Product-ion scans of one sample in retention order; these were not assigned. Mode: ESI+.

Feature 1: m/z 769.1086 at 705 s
184.0726 19
233.1759 12
345.9780 11
358.0505 14
359.0453 9
509.4644 11
510.4888 34
766.5627 10
767.5061 10
769.1183 100

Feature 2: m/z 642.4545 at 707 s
336.1616 30
347.2588 40
349.1652 27
404.2175 46
472.2854 51
473.2904 26
624.4391 63
625.4404 25
640.4197 31
642.4553 100

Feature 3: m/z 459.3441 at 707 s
188.9483 10
326.2843 6
363.1764 6
409.2739 7
447.7972 4
450.1507 5
452.2691 4
457.2710 4
457.3306 16
459.3439 100

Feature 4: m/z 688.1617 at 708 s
223.0643 55
299.0601 54
400.9872 64
415.0375 75
418.9986 56
489.0567 78
505.0883 82
552.5345 55
653.1171 100
654.1301 48

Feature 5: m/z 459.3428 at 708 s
175.1460 3
243.2121 4
299.2641 4
309.1551 4
428.2162 5
436.2397 3
441.7567 3
457.2264 4
457.3259 38
459.3429 100

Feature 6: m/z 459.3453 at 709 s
107.0851 4
114.0897 3
123.0771 4
128.0430 4
160.1098 4
165.0809 3
202.0869 3
340.1718 4
457.3284 41
459.3423 100

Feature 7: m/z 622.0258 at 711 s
175.1434 10
348.2574 9
391.2566 9
539.9993 14
601.4791 9
619.3741 18
619.4379 10
619.4804 13
620.4533 12
622.0287 100

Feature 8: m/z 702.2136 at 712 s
223.0623 53
285.0090 34
299.0610 45
355.0688 73
356.0679 33
371.1039 100
372.0965 32
429.0875 31
445.1213 63
559.4676 62

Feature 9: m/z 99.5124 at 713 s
89.0048 70
90.0065 100
97.0059 100

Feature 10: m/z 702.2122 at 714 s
223.0627 43
225.0442 49
285.0088 34
299.0624 66
355.0681 56
359.0298 38
371.1012 100
372.1008 29
445.1190 48
559.4730 38

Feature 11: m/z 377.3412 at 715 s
85.1011 3
89.0592 3
111.0466 4
138.0999 3
147.0927 3
179.1461 3
194.0204 3
202.0773 3
375.3629 3
377.3384 100

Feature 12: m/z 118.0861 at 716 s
94.9432 2
118.0867 100

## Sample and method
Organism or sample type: Mus musculus
Acquired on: Bruker impact HD (Q-TOF)
Time: embryonic day 17.5
Material: feces
Title: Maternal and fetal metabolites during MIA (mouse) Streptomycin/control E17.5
